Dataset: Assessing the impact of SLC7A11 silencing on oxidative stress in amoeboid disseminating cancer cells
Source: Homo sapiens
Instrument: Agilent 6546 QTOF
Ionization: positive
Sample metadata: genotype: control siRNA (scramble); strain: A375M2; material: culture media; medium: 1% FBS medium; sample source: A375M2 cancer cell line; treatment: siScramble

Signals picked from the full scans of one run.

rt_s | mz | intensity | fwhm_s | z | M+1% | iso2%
672 | 1082.553 | 7.4e3 | 5 | - | - | -
672 | 742.981 | 6.7e3 | 7 | - | - | -
673 | 116.069 | 3.6e4 | 10 | - | - | -
673 | 661.227 | 2.2e4 | 10 | 1 | 36 | -
673 | 112.020 | 2.0e4 | 10 | - | - | -
673 | 203.079 | 1.9e4 | 10 | - | - | -
673 | 292.097 | 1.9e4 | 10 | - | - | -
673 | 391.066 | 1.8e4 | 10 | - | - | -
673 | 202.029 | 1.6e4 | 10 | - | - | -
673 | 199.082 | 1.6e4 | 10 | - | - | -
673 | 307.107 | 1.6e4 | 10 | - | - | -
673 | 145.076 | 1.6e4 | 11 | - | - | -
673 | 235.072 | 1.6e4 | 10 | - | - | -
673 | 743.164 | 1.4e4 | 9 | 1 | 42 | -
673 | 162.089 | 1.3e4 | 10 | - | - | -
673 | 229.130 | 1.3e4 | 9 | - | - | -
673 | 178.084 | 1.3e4 | 9 | - | - | -
673 | 192.045 | 1.2e4 | 10 | - | - | -
673 | 919.124 | 1.2e4 | 10 | - | - | -
673 | 103.053 | 1.1e4 | 10 | - | - | -
673 | 218.045 | 1.1e4 | 9 | - | - | -
673 | 216.060 | 1.1e4 | 8 | - | - | -
673 | 397.076 | 1.1e4 | 9 | - | - | -
673 | 142.030 | 1.1e4 | 10 | - | - | -
673 | 139.084 | 1.0e4 | 10 | - | - | -
673 | 234.109 | 9.6e3 | 8 | - | - | -
673 | 172.040 | 8.4e3 | 9 | - | - | -
673 | 157.095 | 8.4e3 | 9 | - | - | -
673 | 120.079 | 8.3e3 | 8 | - | - | -
673 | 276.139 | 7.8e3 | 9 | - | - | -
673 | 311.157 | 7.8e3 | 8 | - | - | -
673 | 185.068 | 7.6e3 | 9 | - | - | -
673 | 113.106 | 6.9e3 | 9 | - | - | -
673 | 1082.808 | 6.4e3 | 5 | - | - | -
673 | 1057.281 | 6.3e3 | 8 | - | - | -
673 | 970.846 | 5.8e3 | 5 | - | - | -
673 | 317.092 | 5.5e3 | 6 | - | - | -
673 | 140.068 | 5.4e3 | 7 | - | - | -
673 | 551.046 | 5.4e3 | 8 | - | - | -
673 | 115.020 | 5.4e3 | 9 | - | - | -
673 | 1043.667 | 5.4e3 | 5 | - | - | -
673 | 1051.279 | 5.3e3 | 8 | - | - | -
674 | 130.047 | 2.2e4 | 10 | - | - | -
674 | 235.105 | 2.2e4 | 10 | - | - | -
674 | 257.086 | 2.1e4 | 10 | 1 | 20 | -
674 | 318.138 | 1.6e4 | 5 | - | - | -
674 | 102.036 | 1.5e4 | 10 | - | - | -
674 | 176.067 | 1.5e4 | 10 | - | - | -
674 | 304.208 | 1.2e4 | 5 | - | - | -
674 | 969.209 | 7.8e3 | 5 | - | - | -
674 | 749.178 | 7.6e3 | 9 | - | - | -
674 | 329.059 | 7.3e3 | 8 | - | - | -
674 | 523.028 | 7.0e3 | 9 | - | - | -
674 | 1043.830 | 7.0e3 | 6 | - | - | -
674 | 969.281 | 6.4e3 | 6 | - | - | -
674 | 1040.372 | 6.1e3 | 5 | - | - | -
674 | 904.524 | 5.4e3 | 5 | - | - | -
675 | 231.146 | 3.1e4 | 10 | - | - | -
675 | 194.061 | 1.4e4 | 10 | - | - | -
675 | 176.092 | 1.1e4 | 9 | - | - | -
675 | 901.724 | 1.0e4 | 4 | - | - | -
675 | 965.924 | 8.4e3 | 5 | - | - | -
675 | 606.251 | 8.4e3 | 5 | - | - | -
675 | 966.208 | 7.4e3 | 4 | - | - | -
675 | 966.127 | 7.1e3 | 4 | - | - | -
675 | 1040.138 | 7.1e3 | 5 | - | - | -
675 | 904.653 | 6.9e3 | 5 | - | - | -
675 | 965.986 | 6.8e3 | 5 | - | - | -
675 | 523.032 | 6.7e3 | 8 | - | - | -
675 | 1040.224 | 6.3e3 | 4 | - | - | -
675 | 904.791 | 6.2e3 | 5 | - | - | -
675 | 969.057 | 5.5e3 | 6 | - | - | -
675 | 1043.911 | 5.5e3 | 4 | - | - | -
676 | 374.110 | 2.3e4 | 6 | - | - | -
676 | 159.089 | 2.2e4 | 10 | - | - | -
676 | 353.087 | 1.7e4 | 9 | - | - | -
676 | 265.114 | 1.2e4 | 10 | - | - | -
676 | 239.076 | 1.1e4 | 9 | - | - | -
676 | 213.097 | 9.6e3 | 9 | - | - | -
676 | 147.024 | 7.7e3 | 9 | - | - | -
676 | 1043.676 | 7.3e3 | 4 | - | - | -
676 | 682.224 | 7.2e3 | 5 | - | - | -
676 | 965.852 | 7.1e3 | 4 | - | - | -
676 | 901.589 | 7.1e3 | 5 | - | - | -
676 | 257.125 | 6.9e3 | 9 | - | - | -
676 | 1140.823 | 6.8e3 | 5 | - | - | -
676 | 1082.301 | 6.7e3 | 7 | - | - | -
676 | 116.031 | 6.6e3 | 9 | - | - | -
676 | 313.125 | 6.1e3 | 7 | - | - | -
676 | 855.809 | 5.6e3 | 4 | - | - | -
676 | 901.998 | 5.6e3 | 4 | - | - | -
677 | 129.054 | 3.4e4 | 10 | - | - | -
677 | 128.059 | 3.2e4 | 12 | - | - | -
677 | 104.051 | 2.0e4 | 10 | - | - | -
677 | 111.090 | 1.8e4 | 10 | - | - | -
677 | 291.113 | 1.3e4 | 10 | - | - | -
677 | 137.040 | 9.6e3 | 9 | - | - | -
677 | 1053.140 | 9.6e3 | 5 | - | - | -
677 | 349.076 | 9.1e3 | 9 | - | - | -
677 | 273.051 | 8.8e3 | 9 | - | - | -
677 | 977.849 | 8.7e3 | 5 | 2 | 173 | -
677 | 977.778 | 8.7e3 | 4 | - | - | -
677 | 1052.984 | 8.4e3 | 4 | - | - | -
677 | 855.933 | 8.3e3 | 6 | - | - | -
677 | 1052.909 | 8.2e3 | 4 | - | - | -
677 | 1053.063 | 7.7e3 | 4 | - | - | -
677 | 912.592 | 7.7e3 | 4 | - | - | -
677 | 699.175 | 7.6e3 | 8 | - | - | -
677 | 977.913 | 7.4e3 | 6 | 2 | 143 | -
677 | 912.723 | 7.2e3 | 5 | 3 | 121 | -
677 | 219.057 | 7.1e3 | 8 | - | - | -
677 | 101.041 | 7.0e3 | 9 | - | - | -
677 | 912.520 | 6.9e3 | 5 | 3 | 142 | -
677 | 977.631 | 6.7e3 | 4 | 2 | 182 | -
677 | 158.056 | 6.7e3 | 9 | - | - | -
677 | 1054.679 | 6.0e3 | 4 | - | - | -
678 | 220.040 | 2.4e4 | 10 | - | - | -
678 | 230.138 | 1.1e4 | 9 | - | - | -
678 | 855.869 | 7.6e3 | 5 | - | - | -
678 | 1053.212 | 7.5e3 | 5 | - | - | -
678 | 1049.840 | 7.3e3 | 4 | - | - | -
678 | 974.992 | 7.1e3 | 4 | - | - | -
678 | 914.454 | 6.0e3 | 6 | - | - | -
678 | 301.115 | 5.8e3 | 9 | - | - | -
679 | 130.064 | 1.2e4 | 12 | - | - | -
679 | 978.204 | 1.2e4 | 7 | - | - | -
679 | 1141.236 | 1.0e4 | 5 | - | - | -
679 | 1053.300 | 1.0e4 | 5 | - | - | -
679 | 1053.379 | 9.2e3 | 7 | - | - | -
679 | 921.126 | 8.9e3 | 6 | - | - | -
679 | 1053.528 | 8.4e3 | 6 | - | - | -
679 | 1053.230 | 7.3e3 | 6 | - | - | -
679 | 914.398 | 6.7e3 | 5 | - | - | -
679 | 1140.993 | 6.4e3 | 6 | - | - | -
680 | 146.061 | 2.8e4 | 12 | - | - | -
680 | 132.079 | 2.4e4 | 5 | - | - | -
680 | 118.064 | 1.8e4 | 4 | - | - | -
680 | 912.930 | 1.5e4 | 4 | - | - | -
680 | 144.079 | 1.4e4 | 3 | - | - | -
680 | 856.056 | 1.1e4 | 5 | - | - | -
680 | 913.128 | 1.1e4 | 7 | - | - | -
694 | 330.141 | 3.0e4 | 5 | 1 | 20 | -
694 | 130.063 | 2.1e4 | 6 | - | - | -
694 | 146.058 | 2.0e4 | 6 | - | - | -
694 | 352.122 | 2.0e4 | 5 | - | - | -
694 | 144.079 | 1.3e4 | 5 | - | - | -
694 | 107.048 | 9.3e3 | 5 | - | - | -
694 | 104.048 | 8.5e3 | 5 | - | - | -
694 | 172.073 | 6.1e3 | 4 | - | - | -
695 | 103.053 | 2.0e4 | 6 | - | - | -
695 | 158.082 | 1.7e4 | 5 | - | - | -
695 | 132.079 | 1.7e4 | 7 | - | - | -
695 | 146.095 | 1.3e4 | 5 | - | - | -
695 | 126.053 | 1.2e4 | 5 | - | - | -
695 | 117.056 | 9.8e3 | 6 | - | - | -
701 | 745.794 | 1.1e4 | 6 | - | - | -
701 | 828.550 | 1.1e4 | 6 | - | - | -
701 | 877.283 | 7.1e3 | 5 | - | - | -
702 | 785.051 | 9.4e3 | 4 | - | - | -
702 | 828.600 | 8.9e3 | 7 | - | - | -
704 | 243.084 | 2.2e4 | 5 | - | - | -
705 | 835.546 | 6.9e3 | 9 | - | - | -
705 | 835.492 | 6.0e3 | 5 | - | - | -
705 | 1572.737 | 6.0e3 | 9 | - | - | -
710 | 1503.751 | 5.3e3 | 6 | - | - | -
715 | 1574.033 | 6.2e3 | 9 | - | - | -
717 | 390.875 | 5.2e3 | 21 | - | - | -
717 | 1564.167 | 5.2e3 | 7 | - | - | -
722 | 217.130 | 1.2e4 | 6 | - | - | -
723 | 172.073 | 2.4e4 | 6 | - | - | -
723 | 335.094 | 2.2e4 | 5 | - | - | -
723 | 129.068 | 2.1e4 | 6 | - | - | -
723 | 203.114 | 1.6e4 | 6 | - | - | -
723 | 107.047 | 1.6e4 | 7 | - | - | -
723 | 263.134 | 1.2e4 | 6 | - | - | -
723 | 505.037 | 1.1e4 | 5 | - | - | -
723 | 105.043 | 1.1e4 | 6 | - | - | -
723 | 192.099 | 9.8e3 | 5 | - | - | -
723 | 104.055 | 9.0e3 | 5 | - | - | -
723 | 619.198 | 7.8e3 | 4 | - | - | -
723 | 128.060 | 7.7e3 | 5 | - | - | -
723 | 144.078 | 7.4e3 | 5 | - | - | -
723 | 105.068 | 5.4e3 | 4 | - | - | -
724 | 117.055 | 2.6e4 | 6 | - | - | -
724 | 131.047 | 9.7e3 | 4 | - | - | -
724 | 130.070 | 8.0e3 | 4 | - | - | -
729 | 118.919 | 6.8e3 | 17 | - | - | -
731 | 700.166 | 1.7e4 | 21 | - | - | -
731 | 196.904 | 8.9e3 | 43 | - | - | -
732 | 331.204 | 6.4e3 | 9 | - | - | -
739 | 214.915 | 8.8e3 | 42 | - | - | -
750 | 658.227 | 5.2e3 | 15 | - | - | -
753 | 657.224 | 1.5e4 | 19 | - | - | -
753 | 292.098 | 6.8e3 | 15 | - | - | -
754 | 274.087 | 7.5e3 | 18 | - | - | -
759 | 951.019 | 5.5e3 | 5 | - | - | -
772 | 1222.359 | 9.2e3 | 7 | - | - | -
772 | 1425.750 | 8.0e3 | 4 | - | - | -
772 | 1429.693 | 7.8e3 | 10 | - | - | -
772 | 1247.011 | 6.6e3 | 7 | - | - | -
772 | 1461.192 | 5.7e3 | 6 | - | - | -
773 | 1221.892 | 3.6e4 | 7 | 1 | 45 | -
773 | 1069.280 | 3.3e4 | 6 | 2 | 157 | -
773 | 1070.032 | 3.0e4 | 7 | - | - | -
773 | 1070.164 | 1.8e4 | 8 | - | - | -
773 | 1225.309 | 1.7e4 | 7 | - | - | -
773 | 1070.153 | 1.6e4 | 7 | - | - | -
773 | 1426.359 | 1.5e4 | 8 | - | - | -
773 | 951.246 | 1.4e4 | 6 | - | - | -
773 | 1069.154 | 1.3e4 | 6 | - | - | -
773 | 1072.163 | 1.3e4 | 6 | 2 | 83 | -
773 | 1225.027 | 1.1e4 | 6 | - | - | -
773 | 855.924 | 9.3e3 | 4 | - | - | -
773 | 1429.553 | 9.0e3 | 6 | 2 | 90 | -
773 | 1429.885 | 8.2e3 | 8 | - | - | -
773 | 1429.209 | 7.7e3 | 7 | 3 | 191 | -
773 | 1454.859 | 7.4e3 | 9 | 2 | 131 | -
773 | 1250.740 | 6.6e3 | 4 | - | - | -
773 | 1252.736 | 6.6e3 | 8 | - | - | -
773 | 955.248 | 6.6e3 | 6 | - | - | -
773 | 855.723 | 6.5e3 | 4 | - | - | -
773 | 1458.682 | 6.4e3 | 8 | - | - | -
773 | 1247.190 | 5.7e3 | 6 | - | - | -
774 | 1222.750 | 3.3e4 | 6 | - | - | -
774 | 950.808 | 3.2e4 | 7 | - | - | -
774 | 950.696 | 2.7e4 | 6 | 3 | 99 | -
774 | 1225.323 | 2.1e4 | 6 | - | - | -
774 | 951.136 | 1.9e4 | 6 | - | - | -
774 | 1425.373 | 1.9e4 | 6 | 3 | 167 | -
774 | 1426.226 | 1.9e4 | 7 | - | - | -
774 | 1225.601 | 1.8e4 | 7 | - | - | -
774 | 1247.459 | 1.8e4 | 6 | - | - | -
774 | 1072.402 | 1.8e4 | 6 | - | - | -
774 | 1221.746 | 1.7e4 | 8 | - | - | -
774 | 1247.310 | 1.7e4 | 6 | - | - | -
774 | 1225.462 | 1.6e4 | 7 | - | - | -
774 | 1072.278 | 1.4e4 | 6 | - | - | -
774 | 950.582 | 1.4e4 | 5 | 3 | 230 | -
774 | 1225.174 | 1.4e4 | 6 | - | - | -
774 | 1247.175 | 1.4e4 | 6 | - | - | -
774 | 1225.192 | 1.3e4 | 8 | - | - | -
774 | 1072.150 | 1.3e4 | 6 | 2 | 80 | -
774 | 1247.740 | 1.2e4 | 5 | - | - | -
774 | 1426.536 | 1.2e4 | 5 | - | - | -
774 | 1074.398 | 1.1e4 | 8 | - | - | -
774 | 1247.604 | 1.1e4 | 7 | - | - | -
774 | 1222.078 | 1.1e4 | 5 | - | - | -
774 | 1227.595 | 1.1e4 | 6 | - | - | -
774 | 1222.383 | 1.0e4 | 7 | 2 | 153 | -
774 | 1455.032 | 1.0e4 | 7 | - | - | -
774 | 1228.179 | 1.0e4 | 5 | - | - | -
774 | 1074.519 | 1.0e4 | 5 | - | - | -
774 | 1429.192 | 9.8e3 | 5 | 3 | 150 | -
774 | 1227.613 | 9.7e3 | 6 | - | - | -
774 | 1074.653 | 9.3e3 | 4 | - | - | -
774 | 1455.187 | 9.2e3 | 6 | - | - | -
774 | 1227.877 | 9.2e3 | 5 | - | - | -
774 | 1228.302 | 9.0e3 | 5 | - | - | -
774 | 1455.207 | 9.0e3 | 7 | - | - | -
774 | 953.244 | 8.9e3 | 5 | - | - | -
774 | 1228.023 | 8.6e3 | 6 | - | - | -
774 | 955.141 | 8.4e3 | 5 | - | - | -
774 | 1429.041 | 8.4e3 | 6 | 3 | 151 | -
774 | 855.830 | 8.2e3 | 5 | - | - | -
774 | 1426.693 | 7.9e3 | 9 | - | - | -
774 | 1432.033 | 7.9e3 | 5 | 1 | 77 | -
774 | 1225.155 | 7.8e3 | 7 | - | - | -
774 | 1247.025 | 7.7e3 | 6 | - | - | -
774 | 1250.461 | 7.6e3 | 5 | - | - | -
774 | 1455.337 | 7.4e3 | 4 | - | - | -
774 | 1250.594 | 7.3e3 | 6 | - | - | -
774 | 1432.197 | 7.1e3 | 4 | 2 | 110 | -
774 | 1072.780 | 6.9e3 | 7 | - | - | -
774 | 955.356 | 6.7e3 | 4 | - | - | -
774 | 1432.362 | 6.6e3 | 7 | - | - | -
774 | 1429.029 | 6.6e3 | 9 | 3 | 222 | -
774 | 1425.217 | 6.6e3 | 8 | 3 | 376 | -
774 | 1222.669 | 6.2e3 | 10 | 2 | 174 | -
774 | 951.479 | 5.9e3 | 4 | - | - | -
774 | 1458.705 | 5.5e3 | 7 | - | - | -
775 | 291.115 | 2.0e4 | 7 | - | - | -
775 | 1225.747 | 1.4e4 | 7 | - | - | -
775 | 953.365 | 1.1e4 | 4 | - | - | -
775 | 1247.155 | 9.8e3 | 6 | - | - | -
775 | 1225.889 | 9.8e3 | 8 | - | - | -
775 | 1227.313 | 9.7e3 | 7 | 1 | 75 | -
775 | 1197.734 | 9.6e3 | 7 | - | - | -
775 | 209.113 | 9.6e3 | 4 | - | - | -
775 | 1227.741 | 9.3e3 | 10 | - | - | -
775 | 1225.621 | 9.2e3 | 8 | - | - | -
775 | 1225.038 | 8.9e3 | 8 | 1 | 51 | -
775 | 1253.008 | 8.9e3 | 5 | - | - | -
775 | 1197.591 | 8.8e3 | 6 | - | - | -
775 | 1072.036 | 8.7e3 | 5 | 2 | 137 | -
775 | 1455.531 | 8.7e3 | 6 | - | - | -
775 | 1227.463 | 8.2e3 | 7 | - | - | -
775 | 1227.449 | 8.2e3 | 8 | 1 | 107 | -
775 | 1247.480 | 7.1e3 | 6 | - | - | -
775 | 1454.881 | 6.9e3 | 4 | 2 | 116 | -
775 | 1253.032 | 6.1e3 | 5 | - | - | -
775 | 1091.532 | 5.8e3 | 4 | - | - | -
775 | 1226.013 | 5.6e3 | 6 | - | - | -
775 | 1455.223 | 5.2e3 | 8 | - | - | -
776 | 422.131 | 2.9e4 | 11 | 1 | 28 | -
776 | 247.070 | 1.9e4 | 11 | - | - | -
776 | 1426.403 | 8.8e3 | 7 | - | - | -
776 | 1227.898 | 6.9e3 | 7 | - | - | -
776 | 1197.872 | 6.6e3 | 5 | - | - | -
776 | 336.103 | 5.8e3 | 9 | - | - | -
776 | 114.035 | 5.4e3 | 8 | - | - | -
777 | 160.040 | 1.2e4 | 12 | - | - | -
777 | 1252.879 | 7.4e3 | 9 | - | - | -
778 | 1085.412 | 8.7e3 | 12 | - | - | -
779 | 1085.293 | 1.1e4 | 8 | - | - | -
779 | 1240.468 | 1.0e4 | 12 | - | - | -
779 | 1239.889 | 9.8e3 | 5 | - | - | -
779 | 1085.161 | 9.5e3 | 10 | 2 | 75 | -
779 | 1446.381 | 8.5e3 | 11 | - | - | -
779 | 1085.527 | 7.9e3 | 6 | - | - | -
779 | 1446.883 | 6.8e3 | 7 | - | - | -
779 | 1240.599 | 6.4e3 | 5 | - | - | -
780 | 1240.187 | 1.0e4 | 15 | - | - | -
780 | 1240.329 | 9.9e3 | 13 | - | - | -
780 | 1239.758 | 8.5e3 | 7 | - | - | -
780 | 1085.285 | 7.6e3 | 9 | - | - | -
780 | 1239.770 | 6.7e3 | 8 | - | - | -
780 | 1243.313 | 6.2e3 | 6 | - | - | -
780 | 1446.365 | 5.7e3 | 6 | 3 | 132 | -
781 | 1240.035 | 1.4e4 | 9 | - | - | -
781 | 425.130 | 8.9e3 | 7 | - | - | -
781 | 1446.545 | 7.4e3 | 11 | - | - | -
782 | 1240.171 | 1.3e4 | 12 | - | - | -
782 | 1239.901 | 9.4e3 | 10 | - | - | -
782 | 1085.173 | 8.8e3 | 9 | - | - | -
782 | 1240.199 | 8.6e3 | 12 | - | - | -
782 | 1085.547 | 7.0e3 | 7 | - | - | -
782 | 1240.618 | 6.3e3 | 11 | - | - | -
782 | 1239.744 | 5.8e3 | 9 | - | - | -
783 | 277.136 | 1.4e4 | 5 | - | - | -
785 | 356.151 | 5.9e3 | 6 | - | - | -
785 | 1240.348 | 5.9e3 | 7 | - | - | -
785 | 1446.562 | 5.4e3 | 14 | - | - | -
787 | 371.234 | 2.8e4 | 5 | - | - | -
788 | 687.203 | 2.3e4 | 5 | 1 | 37 | -
793 | 390.874 | 7.3e3 | 32 | - | - | -
794 | 389.244 | 1.0e4 | 12 | - | - | -
794 | 1239.903 | 6.6e3 | 5 | - | - | -
795 | 102.924 | 6.4e3 | 30 | - | - | -
803 | 338.151 | 1.1e4 | 5 | - | - | -
805 | 346.253 | 3.5e4 | 5 | - | - | -
805 | 367.125 | 2.6e4 | 6 | - | - | -
805 | 389.107 | 1.3e4 | 6 | - | - | -
806 | 290.113 | 1.5e4 | 6 | - | - | -
806 | 236.895 | 5.4e3 | 17 | - | - | -
807 | 118.918 | 1.4e4 | 34 | - | - | -
807 | 287.301 | 1.0e4 | 5 | - | - | -
808 | 269.131 | 8.8e3 | 6 | - | - | -
809 | 190.083 | 1.3e4 | 4 | - | - | -
809 | 306.176 | 9.5e3 | 4 | - | - | -
810 | 371.234 | 2.9e4 | 5 | - | - | -
813 | 181.070 | 1.7e4 | 6 | - | - | -
813 | 346.084 | 1.7e4 | 6 | 2 | 54 | -
813 | 753.143 | 1.3e4 | 6 | 1 | 38 | -
813 | 204.003 | 8.5e3 | 4 | - | - | -
813 | 187.026 | 8.2e3 | 6 | - | - | -
813 | 403.074 | 8.2e3 | 6 | - | - | -
813 | 867.121 | 8.1e3 | 4 | - | - | -
813 | 170.042 | 6.6e3 | 6 | - | - | -
813 | 555.024 | 6.4e3 | 6 | - | - | -
813 | 220.931 | 5.8e3 | 15 | - | - | -
813 | 116.051 | 5.6e3 | 5 | - | - | -
814 | 735.138 | 3.5e4 | 6 | 1 | 39 | 22
814 | 441.603 | 3.4e4 | 5 | 2 | 53 | -
814 | 358.122 | 3.2e4 | 6 | - | - | -
814 | 253.127 | 3.1e4 | 6 | - | - | -
814 | 883.100 | 3.0e4 | 6 | 1 | 45 | 22
814 | 549.008 | 2.8e4 | 8 | 1 | 25 | -
814 | 239.075 | 2.7e4 | 6 | - | - | -
814 | 142.030 | 2.3e4 | 7 | - | - | -
814 | 1069.231 | 2.3e4 | 6 | 1 | 56 | 35
814 | 707.141 | 1.9e4 | 6 | 1 | 46 | -
814 | 345.052 | 1.8e4 | 6 | 1 | 36 | -
814 | 362.087 | 1.7e4 | 5 | 2 | 40 | -
814 | 186.019 | 1.7e4 | 8 | - | - | -
814 | 266.543 | 1.7e4 | 6 | - | - | -
814 | 251.111 | 1.7e4 | 6 | - | - | -
814 | 532.079 | 1.5e4 | 6 | - | - | -
814 | 274.557 | 1.4e4 | 6 | - | - | -
814 | 433.590 | 1.3e4 | 5 | - | - | -
814 | 1025.255 | 1.2e4 | 5 | 1 | 71 | -
814 | 494.133 | 1.2e4 | 6 | - | - | -
814 | 1375.322 | 1.2e4 | 4 | 1 | 73 | -
814 | 153.997 | 1.2e4 | 6 | - | - | -
814 | 198.949 | 1.1e4 | 10 | - | - | -
814 | 433.614 | 1.0e4 | 4 | - | - | -
814 | 354.096 | 1.0e4 | 4 | - | - | -
814 | 213.135 | 1.0e4 | 5 | - | - | -
814 | 138.020 | 1.0e4 | 7 | - | - | -
814 | 359.119 | 9.5e3 | 6 | - | - | -
814 | 1403.319 | 9.4e3 | 4 | 1 | 78 | 57
